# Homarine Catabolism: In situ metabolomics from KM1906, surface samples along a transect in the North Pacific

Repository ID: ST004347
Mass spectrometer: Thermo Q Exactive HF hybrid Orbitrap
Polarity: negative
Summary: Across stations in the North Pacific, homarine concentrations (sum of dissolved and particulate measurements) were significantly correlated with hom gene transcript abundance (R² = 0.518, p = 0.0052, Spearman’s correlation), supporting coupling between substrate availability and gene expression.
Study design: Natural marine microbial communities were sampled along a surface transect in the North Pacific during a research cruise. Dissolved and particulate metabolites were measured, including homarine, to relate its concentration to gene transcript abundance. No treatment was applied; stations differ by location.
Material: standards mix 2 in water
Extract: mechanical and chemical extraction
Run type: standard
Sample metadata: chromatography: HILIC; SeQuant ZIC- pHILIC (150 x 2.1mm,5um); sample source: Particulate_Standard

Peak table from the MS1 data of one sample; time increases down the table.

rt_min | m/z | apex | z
11.62 | 173.977 | 5.6e4 | -
11.62 | 87.008 | 5.2e4 | -
11.64 | 123.901 | 5.6e4 | -
11.67 | 116.949 | 1.1e5 | -
11.67 | 129.055 | 7.9e4 | -
11.67 | 114.019 | 6.9e4 | -
11.67 | 78.918 | 6.8e4 | -
11.67 | 283.630 | 6.2e4 | -
11.67 | 71.013 | 5.5e4 | -
11.67 | 96.969 | 4.5e4 | -
11.68 | 91.021 | 2.7e5 | -
11.70 | 267.048 | 1.1e5 | -
11.70 | 123.926 | 4.3e4 | -
11.71 | 206.103 | 9.0e4 | -
11.73 | 117.003 | 6.6e4 | -
11.74 | 268.104 | 9.8e4 | -
11.77 | 61.001 | 1.5e5 | -
11.77 | 157.000 | 4.2e4 | -
11.79 | 141.000 | 2.5e5 | -
11.79 | 206.163 | 8.1e4 | -
11.79 | 242.176 | 6.3e4 | -
11.79 | 283.630 | 5.3e4 | -
11.80 | 180.958 | 8.6e4 | -
11.80 | 135.035 | 6.2e4 | -
11.80 | 61.027 | 4.8e4 | -
11.82 | 166.054 | 3.3e5 | -
11.83 | 311.902 | 8.7e4 | -
11.83 | 96.969 | 4.7e4 | -
11.83 | 121.040 | 4.0e4 | -
11.85 | 212.938 | 8.7e4 | -
11.85 | 96.008 | 6.8e4 | -
11.85 | 171.102 | 4.6e4 | -
11.86 | 286.912 | 5.7e4 | -
11.88 | 211.912 | 2.8e5 | -
11.88 | 212.240 | 1.0e5 | -
11.88 | 174.974 | 7.1e4 | -
11.89 | 94.931 | 9.1e4 | -
11.89 | 95.028 | 5.2e4 | -
11.89 | 61.970 | 5.2e4 | -
11.89 | 136.978 | 4.9e4 | -
11.91 | 87.008 | 5.3e4 | -
11.92 | 135.982 | 7.0e4 | -
11.92 | 214.934 | 6.6e4 | -
11.92 | 170.996 | 4.3e4 | -
11.94 | 148.051 | 1.1e5 | -
11.95 | 192.951 | 1.0e5 | -
11.95 | 137.940 | 6.7e4 | -
11.95 | 61.027 | 5.8e4 | -
11.97 | 136.957 | 1.5e5 | -
11.97 | 256.947 | 9.2e4 | -
11.97 | 208.950 | 6.7e4 | -
11.97 | 123.882 | 4.6e4 | -
11.98 | 227.027 | 1.3e5 | -
11.98 | 130.040 | 1.3e5 | -
11.98 | 118.040 | 1.2e5 | -
11.98 | 131.035 | 9.5e4 | -
11.98 | 149.962 | 9.3e4 | -
11.98 | 146.024 | 6.0e4 | -
12.00 | 198.956 | 1.1e5 | -
12.00 | 272.925 | 5.3e4 | -
12.01 | 210.931 | 6.0e4 | -
12.03 | 143.107 | 2.7e5 | -
12.03 | 61.998 | 1.7e5 | -
12.03 | 150.066 | 1.0e5 | -
12.03 | 136.051 | 1.0e5 | -
12.03 | 157.051 | 7.8e4 | -
12.03 | 258.944 | 5.5e4 | -
12.07 | 212.235 | 2.8e5 | -
12.07 | 117.084 | 1.9e5 | -
12.07 | 61.115 | 1.5e5 | -
12.07 | 95.028 | 9.1e4 | -
12.07 | 76.997 | 6.4e4 | -
12.09 | 211.912 | 3.7e5 | -
12.09 | 116.952 | 2.4e5 | -
12.09 | 94.931 | 1.1e5 | -
12.09 | 290.985 | 9.0e4 | -
12.09 | 196.903 | 6.3e4 | -
12.10 | 61.017 | 3.5e5 | -
12.10 | 156.000 | 1.9e5 | -
12.10 | 214.989 | 8.1e4 | -
12.12 | 580.034 | 1.3e5 | -
12.12 | 210.986 | 1.0e5 | -
12.12 | 270.066 | 1.0e5 | -
12.12 | 117.042 | 7.3e4 | -
12.13 | 113.023 | 6.5e4 | -
12.15 | 134.046 | 9.6e4 | -
12.15 | 426.023 | 7.7e4 | -
12.15 | 87.008 | 7.4e4 | -
12.15 | 212.938 | 7.2e4 | -
12.16 | 141.000 | 2.6e5 | -
12.16 | 142.962 | 8.0e4 | -
12.16 | 117.346 | 7.3e4 | -
12.16 | 80.011 | 6.1e4 | -
12.18 | 139.000 | 1.7e5 | -
12.18 | 227.026 | 1.1e5 | -
12.18 | 123.929 | 6.3e4 | -
12.19 | 157.011 | 1.0e5 | -
12.21 | 87.044 | 2.9e5 | -
12.22 | 92.049 | 2.0e5 | -
12.22 | 147.029 | 1.4e5 | -
12.22 | 116.691 | 7.8e4 | -
12.22 | 230.967 | 7.7e4 | -
12.24 | 91.021 | 3.1e5 | -
12.24 | 172.976 | 3.0e5 | -
12.24 | 212.017 | 1.2e5 | -
12.24 | 117.043 | 8.2e4 | -
12.25 | 158.996 | 1.1e5 | -
12.25 | 119.025 | 8.6e4 | -
12.29 | 212.240 | 1.6e5 | -
12.29 | 210.932 | 6.4e4 | -
12.30 | 211.912 | 3.8e5 | -
12.30 | 207.977 | 1.7e5 | -
12.30 | 227.031 | 1.5e5 | -
12.30 | 135.960 | 1.1e5 | -
12.30 | 94.931 | 8.4e4 | -
12.30 | 339.904 | 5.3e4 | -
12.32 | 179.055 | 1.5e5 | -
12.32 | 169.992 | 1.2e5 | -
12.33 | 221.066 | 1.3e5 | -
12.33 | 292.892 | 1.0e5 | -
12.33 | 325.185 | 1.0e5 | -
12.33 | 210.986 | 5.7e4 | -
12.35 | 61.001 | 2.3e5 | -
12.35 | 123.887 | 5.2e4 | -
12.36 | 628.044 | 1.8e5 | 1
12.36 | 135.035 | 5.7e4 | -
12.38 | 78.958 | 1.9e5 | -
12.38 | 174.962 | 8.9e4 | -
12.38 | 313.931 | 7.4e4 | -
12.38 | 146.024 | 6.5e4 | -
12.38 | 95.028 | 5.9e4 | -
12.39 | 212.236 | 2.6e5 | -
12.39 | 303.058 | 1.1e5 | -
12.39 | 187.097 | 6.3e4 | -
12.41 | 132.056 | 3.2e5 | -
12.41 | 91.029 | 3.1e5 | -
12.41 | 145.051 | 2.9e5 | -
12.41 | 92.024 | 2.4e5 | -
12.41 | 136.051 | 1.7e5 | -
12.41 | 120.056 | 1.7e5 | -
12.41 | 163.062 | 1.4e5 | -
12.41 | 134.035 | 1.4e5 | -
12.41 | 157.051 | 1.4e5 | -
12.41 | 130.040 | 1.4e5 | -
12.41 | 82.040 | 1.2e5 | -
12.41 | 78.918 | 9.0e4 | -
12.41 | 95.024 | 8.9e4 | -
12.41 | 135.982 | 7.9e4 | -
12.42 | 303.036 | 2.1e5 | -
12.42 | 118.040 | 2.0e5 | -
12.42 | 171.067 | 1.8e5 | -
12.42 | 131.035 | 1.8e5 | -
12.42 | 105.045 | 1.5e5 | -
12.44 | 168.990 | 2.8e5 | -
12.44 | 111.019 | 7.9e4 | -
12.44 | 63.961 | 6.0e4 | -
12.44 | 243.049 | 5.2e4 | -
12.47 | 363.079 | 2.8e5 | -
12.47 | 212.240 | 8.9e4 | -
12.48 | 61.998 | 1.9e5 | -
12.48 | 143.034 | 8.1e4 | -
12.48 | 235.122 | 5.4e4 | -
12.50 | 199.007 | 8.8e4 | -
12.50 | 212.938 | 6.4e4 | -
12.51 | 102.988 | 5.7e4 | -
12.53 | 115.003 | 6.9e4 | -
12.53 | 196.903 | 5.3e4 | -
12.54 | 61.017 | 2.1e5 | -
12.54 | 343.114 | 1.0e5 | -
12.56 | 208.950 | 7.8e4 | -
12.56 | 214.934 | 5.3e4 | -
12.60 | 129.055 | 7.1e4 | -
12.60 | 193.973 | 6.8e4 | -
12.62 | 112.998 | 6.1e4 | -
12.63 | 65.013 | 1.2e5 | -
12.63 | 261.040 | 9.2e4 | -
12.63 | 96.008 | 6.1e4 | -
12.65 | 123.901 | 7.1e4 | -
12.65 | 137.940 | 5.7e4 | -
12.65 | 76.997 | 5.3e4 | -
12.66 | 227.028 | 7.3e4 | -
12.66 | 97.028 | 5.0e4 | -
12.68 | 146.024 | 5.5e4 | -
12.69 | 173.977 | 6.4e4 | -
12.69 | 123.867 | 3.6e4 | -
12.72 | 192.951 | 8.6e4 | -
12.72 | 102.988 | 7.1e4 | -
12.74 | 80.011 | 9.7e4 | -
12.74 | 272.925 | 6.2e4 | -
12.74 | 188.954 | 5.1e4 | -
12.75 | 174.974 | 5.6e4 | -
12.77 | 291.109 | 1.5e5 | -
12.77 | 169.521 | 7.7e4 | -
12.77 | 199.007 | 6.7e4 | -
12.77 | 134.987 | 4.3e4 | -
12.80 | 134.984 | 4.4e4 | -
12.83 | 61.036 | 6.9e4 | -
12.83 | 292.892 | 5.6e4 | -
12.84 | 211.912 | 2.2e5 | -
12.84 | 258.944 | 6.7e4 | -
